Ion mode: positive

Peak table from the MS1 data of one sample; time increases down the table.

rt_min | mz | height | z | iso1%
1.00 | 334.975 | 1.1e1 | - | -
1.01 | 495.019 | 4.7e1 | - | -
1.01 | 397.042 | 3.8e1 | - | -
1.01 | 322.970 | 2.3e1 | - | -
1.01 | 115.044 | 1.8e1 | - | -
1.01 | 141.955 | 1.2e1 | - | -
1.01 | 134.044 | 2.7e1 | - | -
1.01 | 138.052 | 2.2e1 | - | -
1.01 | 839.116 | 2.0e1 | - | -
1.02 | 500.114 | 1.0e1 | - | -
1.03 | 397.035 | 3.0e1 | - | -
1.03 | 205.952 | 2.3e1 | - | -
1.03 | 463.056 | 1.9e1 | - | -
1.04 | 666.990 | 6.1e0 | - | -
1.06 | 113.964 | 2.4e1 | - | -
1.06 | 229.982 | 1.5e1 | - | -
1.06 | 259.956 | 8.1e0 | - | -
1.07 | 143.034 | 1.8e1 | - | -
1.07 | 139.035 | 1.5e1 | - | -
1.07 | 264.018 | 1.9e1 | - | -
1.08 | 185.010 | 3.5e1 | - | -
1.08 | 133.070 | 7.1e0 | - | -
1.09 | 261.061 | 1.8e1 | - | -
1.09 | 285.920 | 1.6e1 | - | -
1.09 | 490.180 | 1.2e1 | - | -
1.09 | 111.037 | 6.7e0 | - | -
1.10 | 543.116 | 3.3e1 | - | -
1.10 | 332.976 | 1.1e1 | - | -
1.10 | 130.973 | 9.1e0 | - | -
1.11 | 334.972 | 3.6e1 | - | -
1.11 | 265.012 | 2.4e1 | - | -
1.11 | 406.989 | 1.6e1 | - | -
1.12 | 321.967 | 4.6e1 | - | -
1.12 | 205.952 | 3.9e1 | - | -
1.12 | 277.116 | 1.7e1 | - | -
1.12 | 102.055 | 1.2e1 | - | -
1.12 | 159.945 | 1.0e1 | - | -
1.12 | 189.954 | 8.1e0 | - | -
1.13 | 433.028 | 1.0e1 | - | -
1.14 | 123.053 | 7.4e0 | - | -
1.15 | 260.976 | 1.1e1 | - | -
1.16 | 113.969 | 2.5e1 | - | -
1.16 | 102.058 | 9.1e0 | - | -
1.16 | 131.035 | 7.3e0 | - | -
1.16 | 281.059 | 6.8e0 | - | -
1.17 | 129.012 | 7.1e0 | - | -
1.18 | 141.959 | 3.6e1 | - | -
1.18 | 365.109 | 2.3e1 | - | -
1.18 | 115.964 | 7.1e0 | - | -
1.18 | 296.959 | 7.1e0 | - | -
1.19 | 128.953 | 2.8e1 | - | -
1.19 | 514.130 | 2.1e1 | - | -
1.19 | 306.003 | 1.7e1 | - | -
1.22 | 115.037 | 1.6e1 | - | -
1.23 | 128.956 | 2.7e1 | - | -
1.23 | 113.966 | 3.7e1 | - | -
1.23 | 158.961 | 3.0e1 | - | -
1.23 | 114.971 | 1.3e1 | - | -
1.23 | 249.045 | 6.1e0 | - | -
1.24 | 217.954 | 1.2e1 | - | -
1.25 | 275.991 | 3.3e1 | - | -
1.25 | 152.059 | 3.3e1 | - | -
1.26 | 130.966 | 2.0e1 | - | -
1.26 | 101.027 | 1.9e1 | - | -
1.26 | 260.967 | 9.6e0 | - | -
1.26 | 119.095 | 6.3e0 | - | -
1.27 | 115.042 | 1.7e1 | - | -
1.29 | 127.039 | 2.0e1 | - | -
1.29 | 406.992 | 1.4e1 | - | -
1.29 | 136.064 | 4.2e1 | - | -
1.29 | 112.050 | 2.7e1 | - | -
1.30 | 157.013 | 2.6e1 | - | -
1.31 | 281.058 | 1.0e1 | - | -
1.32 | 124.040 | 3.0e1 | - | -
1.33 | 193.932 | 8.2e0 | - | -
1.33 | 112.961 | 7.1e0 | - | -
1.34 | 101.021 | 1.2e1 | - | -
1.34 | 130.971 | 3.6e1 | - | -
1.34 | 128.950 | 3.3e1 | - | -
1.35 | 158.963 | 3.5e1 | - | -
1.35 | 125.024 | 2.8e1 | - | -
1.35 | 227.022 | 2.6e1 | - | -
1.35 | 404.966 | 1.7e1 | - | -
1.36 | 148.062 | 2.6e1 | - | -
1.36 | 129.018 | 9.1e0 | - | -
1.37 | 231.019 | 9.1e0 | - | -
1.37 | 186.949 | 8.1e0 | - | -
1.38 | 233.976 | 8.1e0 | - | -
1.38 | 255.943 | 6.1e0 | - | -
1.39 | 643.157 | 9.1e0 | - | -
1.40 | 259.955 | 1.2e1 | - | -
1.40 | 417.960 | 8.1e0 | - | -
1.40 | 322.091 | 2.3e1 | - | -
1.40 | 241.973 | 1.1e1 | - | -
1.40 | 166.973 | 6.1e0 | - | -
1.42 | 118.089 | 8.1e0 | - | -
1.43 | 305.966 | 8.1e0 | - | -
1.44 | 104.055 | 3.6e1 | - | -
1.44 | 175.020 | 1.3e1 | - | -
1.45 | 348.076 | 3.5e1 | - | -
1.45 | 203.060 | 7.1e0 | - | -
1.45 | 246.985 | 1.3e1 | - | -
1.46 | 130.971 | 2.2e1 | - | -
1.46 | 114.968 | 9.2e0 | - | -
1.47 | 464.986 | 4.3e1 | - | -
1.48 | 123.009 | 4.4e1 | - | -
1.48 | 170.021 | 3.7e1 | - | -
1.48 | 185.008 | 3.6e1 | - | -
1.48 | 147.071 | 1.3e1 | - | -
1.48 | 137.051 | 7.3e0 | - | -
1.49 | 338.182 | 1.6e1 | - | -
1.49 | 458.921 | 5.8e0 | - | -
1.50 | 247.132 | 3.3e1 | - | -
1.50 | 451.992 | 2.4e1 | - | -
1.50 | 363.549 | 1.7e1 | - | -
1.50 | 453.969 | 1.2e1 | - | -
1.51 | 421.001 | 4.8e1 | - | -
1.51 | 261.057 | 2.1e1 | - | -
1.51 | 568.139 | 2.0e1 | - | -
1.51 | 385.082 | 1.3e1 | - | -
1.51 | 264.962 | 1.0e1 | - | -
1.51 | 147.029 | 4.6e1 | - | -
1.51 | 248.032 | 3.1e1 | - | -
1.51 | 148.064 | 2.1e1 | - | -
1.51 | 433.963 | 1.8e1 | - | -
1.52 | 230.997 | 4.4e1 | - | -
1.53 | 348.068 | 3.8e1 | - | -
1.53 | 175.112 | 1.4e1 | - | -
1.53 | 173.960 | 8.1e0 | - | -
1.54 | 244.987 | 6.3e0 | - | -
1.56 | 263.960 | 2.8e1 | - | -
1.56 | 115.962 | 8.5e0 | - | -
1.56 | 188.091 | 1.5e1 | - | -
1.57 | 113.964 | 3.9e1 | - | -
1.57 | 256.135 | 3.1e1 | - | -
1.57 | 189.042 | 1.3e1 | - | -
1.57 | 102.012 | 6.1e0 | - | -
1.58 | 130.050 | 3.8e1 | - | -
1.61 | 113.967 | 3.7e1 | - | -
1.62 | 230.989 | 8.1e0 | - | -
1.62 | 113.965 | 3.4e1 | - | -
1.62 | 115.038 | 8.1e0 | - | -
1.63 | 114.972 | 1.0e1 | - | -
1.63 | 111.967 | 8.1e0 | - | -
1.64 | 233.979 | 6.1e0 | - | -
1.65 | 211.966 | 3.1e1 | - | -
1.65 | 361.947 | 8.1e0 | - | -
1.65 | 226.971 | 6.1e0 | - | -
1.67 | 381.093 | 8.1e0 | - | -
1.69 | 124.047 | 2.6e1 | - | -
1.70 | 118.946 | 9.4e0 | - | -
1.72 | 186.961 | 2.3e1 | - | -
1.72 | 229.961 | 9.6e0 | - | -
1.73 | 127.041 | 1.2e1 | - | -
1.74 | 322.588 | 1.8e1 | - | -
1.75 | 128.951 | 4.0e1 | - | -
1.75 | 121.067 | 1.8e1 | - | -
1.76 | 128.953 | 4.3e1 | - | -
1.76 | 143.960 | 2.5e1 | - | -
1.76 | 643.171 | 1.9e1 | - | -
1.76 | 277.035 | 7.1e0 | - | -
1.77 | 117.936 | 2.4e1 | - | -
1.77 | 297.088 | 6.1e0 | - | -
1.79 | 158.006 | 1.3e1 | - | -
1.79 | 288.991 | 6.1e0 | - | -
1.81 | 290.581 | 8.1e0 | - | -
1.82 | 385.087 | 2.8e1 | - | -
1.82 | 172.057 | 8.7e0 | - | -
1.83 | 385.082 | 3.4e1 | - | -
1.83 | 409.079 | 2.0e1 | - | -
1.83 | 697.080 | 1.8e1 | - | -
1.83 | 337.093 | 1.4e1 | - | -
1.84 | 635.211 | 1.4e1 | - | -
1.84 | 539.129 | 8.1e0 | - | -
1.86 | 205.036 | 3.6e1 | - | -
1.86 | 186.950 | 1.8e1 | - | -
1.86 | 159.028 | 1.3e1 | - | -
1.87 | 229.161 | 4.3e1 | - | -
1.87 | 135.949 | 6.9e0 | - | -
1.89 | 298.565 | 3.3e1 | - | -
1.89 | 538.118 | 3.0e1 | - | -
1.89 | 666.068 | 4.0e1 | - | -
1.89 | 259.041 | 2.1e1 | - | -
1.89 | 148.056 | 1.4e1 | - | -
1.90 | 290.983 | 4.8e1 | - | -
1.90 | 217.953 | 3.5e1 | - | -
1.90 | 275.565 | 2.2e1 | - | -
1.90 | 409.082 | 1.4e1 | - | -
1.91 | 241.162 | 3.2e1 | - | -
1.92 | 323.092 | 8.1e0 | - | -
1.93 | 219.050 | 1.7e1 | - | -
1.94 | 170.046 | 4.7e1 | - | -
1.94 | 186.959 | 1.9e1 | - | -
1.95 | 169.014 | 4.7e1 | - | -
1.95 | 182.976 | 1.0e1 | - | -
1.97 | 141.015 | 6.1e0 | - | -
1.98 | 133.108 | 2.3e1 | - | -
1.98 | 139.014 | 9.1e0 | - | -
1.99 | 145.958 | 6.9e0 | - | -
2.00 | 121.065 | 3.0e1 | - | -
2.00 | 145.929 | 1.6e1 | - | -
2.00 | 143.961 | 1.6e1 | - | -
2.00 | 111.982 | 1.1e1 | - | -
2.01 | 112.961 | 1.6e1 | - | -
2.01 | 159.962 | 6.1e0 | - | -
2.02 | 139.025 | 1.0e1 | - | -
2.02 | 649.215 | 9.1e0 | - | -
2.04 | 116.069 | 2.2e1 | - | -
2.04 | 208.940 | 7.1e0 | - | -
2.08 | 143.029 | 6.1e0 | - | -
2.10 | 158.005 | 2.0e1 | - | -
2.10 | 143.969 | 1.4e1 | - | -
2.10 | 171.995 | 1.0e1 | - | -
2.10 | 156.976 | 1.0e1 | - | -
2.11 | 258.888 | 6.1e0 | - | -
2.11 | 261.154 | 2.5e1 | - | -
2.11 | 232.993 | 7.1e0 | - | -
2.12 | 184.060 | 2.8e1 | - | -
2.12 | 152.061 | 8.1e0 | - | -
2.13 | 334.163 | 4.8e1 | - | -
2.14 | 115.966 | 1.6e1 | - | -
2.14 | 100.508 | 1.2e1 | - | -
2.14 | 102.012 | 7.8e0 | - | -
2.14 | 111.968 | 7.1e0 | - | -
2.14 | 120.085 | 7.1e0 | - | -
2.14 | 130.054 | 6.6e0 | - | -
2.15 | 159.969 | 7.1e0 | - | -
2.16 | 117.933 | 8.2e0 | - | -
2.16 | 179.070 | 5.7e0 | - | -
2.16 | 208.946 | 7.1e0 | - | -
2.16 | 154.971 | 6.1e0 | - | -
2.18 | 143.954 | 1.3e1 | - | -
2.19 | 117.939 | 1.4e1 | - | -
2.19 | 322.085 | 1.1e1 | - | -
2.20 | 186.958 | 3.8e1 | - | -
2.20 | 126.958 | 7.4e0 | - | -
2.21 | 568.141 | 4.6e1 | - | -
2.21 | 483.097 | 5.7e0 | - | -
2.22 | 481.110 | 3.8e1 | - | -
2.22 | 112.959 | 1.7e1 | - | -
2.22 | 569.155 | 1.4e1 | - | -
2.22 | 275.891 | 1.0e1 | - | -
2.23 | 111.986 | 1.2e1 | - | -
2.23 | 184.971 | 9.1e0 | - | -
2.23 | 156.971 | 8.1e0 | - | -
2.23 | 110.020 | 6.1e0 | - | -
2.24 | 159.961 | 1.1e1 | - | -
2.25 | 111.023 | 2.7e1 | - | -
2.25 | 139.019 | 1.0e1 | - | -
2.25 | 149.956 | 5.9e0 | - | -
2.27 | 112.017 | 1.2e1 | - | -
2.27 | 203.141 | 3.4e1 | - | -
2.27 | 130.010 | 1.3e1 | - | -
2.28 | 322.079 | 7.1e0 | - | -
2.30 | 114.972 | 2.0e1 | - | -
2.30 | 117.953 | 9.1e0 | - | -
2.32 | 102.012 | 1.0e1 | - | -
2.32 | 241.885 | 8.1e0 | - | -
2.33 | 159.967 | 1.2e1 | - | -
2.33 | 388.220 | 1.1e1 | - | -
2.33 | 143.966 | 1.3e1 | - | -
2.33 | 171.995 | 9.8e0 | - | -
2.36 | 110.019 | 8.1e0 | - | -
2.37 | 120.081 | 7.1e0 | - | -
2.38 | 179.049 | 2.2e1 | - | -
2.38 | 112.959 | 1.5e1 | - | -
2.38 | 102.015 | 1.0e1 | - | -
2.38 | 143.041 | 8.1e0 | - | -
2.39 | 158.001 | 3.3e1 | - | -
2.39 | 296.119 | 6.1e0 | - | -
2.40 | 143.960 | 1.4e1 | - | -
2.40 | 111.980 | 1.2e1 | - | -
2.40 | 195.907 | 6.1e0 | - | -
2.41 | 115.967 | 1.5e1 | - | -
2.41 | 130.012 | 1.2e1 | - | -
2.41 | 241.885 | 8.1e0 | - | -
2.41 | 202.956 | 6.1e0 | - | -
2.42 | 131.975 | 6.4e0 | - | -
2.44 | 179.050 | 1.5e1 | - | -
2.44 | 121.090 | 6.1e0 | - | -
2.46 | 130.007 | 1.2e1 | - | -
2.46 | 372.019 | 8.1e0 | - | -
2.49 | 111.020 | 2.8e1 | - | -
2.51 | 141.002 | 7.1e0 | - | -
2.52 | 112.011 | 1.0e1 | - | -
2.52 | 102.011 | 5.9e0 | - | -
2.53 | 189.959 | 4.4e1 | - | -
2.55 | 149.055 | 2.7e1 | - | -
2.55 | 107.049 | 1.4e1 | - | -
2.56 | 172.001 | 8.1e0 | - | -
2.57 | 103.056 | 2.8e1 | - | -
2.57 | 130.009 | 1.1e1 | - | -
2.58 | 434.162 | 3.4e1 | - | -
2.59 | 114.969 | 1.0e1 | - | -
2.59 | 143.955 | 9.1e0 | - | -
2.59 | 139.026 | 8.1e0 | - | -
2.60 | 112.966 | 1.3e1 | - | -
2.61 | 368.096 | 3.9e1 | - | -
2.61 | 452.171 | 1.5e1 | - | -
2.61 | 373.187 | 8.1e0 | - | -
2.62 | 112.961 | 1.2e1 | - | -
2.63 | 112.016 | 1.6e1 | - | -
2.63 | 215.139 | 7.1e0 | - | -
2.68 | 169.983 | 1.1e1 | - | -
2.68 | 124.956 | 6.1e0 | - | -
2.69 | 114.971 | 1.7e1 | - | -
2.69 | 143.962 | 9.1e0 | - | -
2.71 | 110.020 | 7.1e0 | - | -
2.73 | 130.006 | 1.1e1 | - | -
2.73 | 516.235 | 6.1e0 | - | -
2.74 | 100.510 | 1.3e1 | - | -
2.74 | 132.104 | 9.1e0 | - | -
2.76 | 158.006 | 3.3e1 | - | -
2.77 | 117.938 | 1.2e1 | - | -
2.77 | 169.975 | 1.0e1 | - | -
2.79 | 259.043 | 3.8e1 | - | -
2.79 | 243.138 | 1.5e1 | - | -
2.79 | 184.996 | 9.9e0 | - | -
2.79 | 158.079 | 7.3e0 | - | -
2.79 | 143.111 | 7.0e0 | - | -
2.82 | 114.973 | 1.5e1 | - | -
2.82 | 102.013 | 1.0e1 | - | -
2.82 | 159.955 | 7.2e0 | - | -
2.83 | 186.957 | 4.0e1 | - | -
2.84 | 130.008 | 1.5e1 | - | -
2.84 | 241.882 | 7.1e0 | - | -
2.85 | 112.957 | 1.6e1 | - | -
2.86 | 154.991 | 1.0e1 | - | -
2.86 | 202.954 | 9.1e0 | - | -
2.86 | 117.957 | 7.1e0 | - | -
2.86 | 103.039 | 6.1e0 | - | -
2.87 | 132.101 | 1.6e1 | - | -
2.88 | 158.006 | 2.5e1 | - | -
2.88 | 100.507 | 1.0e1 | - | -
2.89 | 143.960 | 1.2e1 | - | -
2.91 | 169.979 | 1.7e1 | - | -
2.92 | 235.147 | 2.7e1 | - | -
2.93 | 115.966 | 1.7e1 | - | -
2.93 | 135.103 | 1.8e1 | - | -
2.94 | 335.118 | 1.5e1 | - | -
2.94 | 130.008 | 1.4e1 | - | -
2.95 | 142.969 | 6.1e0 | - | -
2.97 | 112.015 | 1.7e1 | - | -
3.00 | 139.023 | 1.0e1 | - | -
3.01 | 145.929 | 1.5e1 | - | -
3.03 | 114.971 | 1.4e1 | - | -
3.04 | 100.510 | 1.3e1 | - | -
3.04 | 102.017 | 1.1e1 | - | -
3.04 | 112.959 | 1.4e1 | - | -
3.06 | 326.205 | 8.1e0 | - | -
3.07 | 700.147 | 1.7e1 | - | -
3.07 | 303.885 | 7.1e0 | - | -
3.10 | 111.985 | 1.9e1 | - | -
3.10 | 130.008 | 1.2e1 | - | -
3.10 | 115.968 | 1.8e1 | - | -
3.12 | 258.881 | 7.1e0 | - | -
3.14 | 110.017 | 1.5e1 | - | -
3.14 | 117.938 | 1.0e1 | - | -
3.14 | 117.958 | 8.3e0 | - | -
3.15 | 116.069 | 8.1e0 | - | -
3.15 | 130.011 | 1.7e1 | - | -
3.17 | 186.957 | 4.6e1 | - | -
3.17 | 159.965 | 1.1e1 | - | -
3.18 | 158.003 | 3.2e1 | - | -
3.20 | 102.011 | 1.2e1 | - | -
3.21 | 159.089 | 2.1e1 | - | -
3.21 | 209.092 | 2.0e1 | - | -
3.22 | 145.933 | 1.9e1 | - | -
3.22 | 229.150 | 1.5e1 | - | -
3.23 | 186.960 | 3.8e1 | - | -
3.24 | 406.131 | 3.3e1 | - | -
3.24 | 207.068 | 2.7e1 | - | -
3.24 | 112.961 | 1.4e1 | - | -
3.25 | 787.179 | 4.1e1 | - | -
3.25 | 267.136 | 2.0e1 | - | -
3.26 | 376.160 | 1.1e1 | - | -
3.26 | 117.962 | 8.1e0 | - | -
3.29 | 727.192 | 1.2e1 | - | -
3.30 | 112.017 | 1.2e1 | - | -
3.30 | 202.949 | 6.1e0 | - | -
3.31 | 130.004 | 1.0e1 | - | -
3.32 | 100.505 | 1.1e1 | - | -
3.32 | 149.948 | 5.1e0 | - | -
3.33 | 141.958 | 4.3e1 | - | -
3.33 | 139.027 | 6.1e0 | - | -
3.34 | 171.063 | 1.8e1 | - | -
3.35 | 130.011 | 1.4e1 | - | -
3.35 | 114.976 | 1.1e1 | - | -
3.36 | 265.162 | 2.3e1 | - | -
3.36 | 205.099 | 1.0e1 | - | -
3.37 | 102.013 | 1.0e1 | - | -
3.39 | 186.957 | 4.6e1 | - | -
3.39 | 143.956 | 8.5e0 | - | -
3.39 | 208.946 | 8.1e0 | - | -
3.39 | 171.152 | 6.1e0 | - | -
3.40 | 158.002 | 2.9e1 | - | -
3.40 | 111.980 | 1.9e1 | - | -
3.40 | 129.957 | 7.1e0 | - | -
3.42 | 599.159 | 2.1e1 | - | -
3.42 | 115.966 | 1.9e1 | - | -
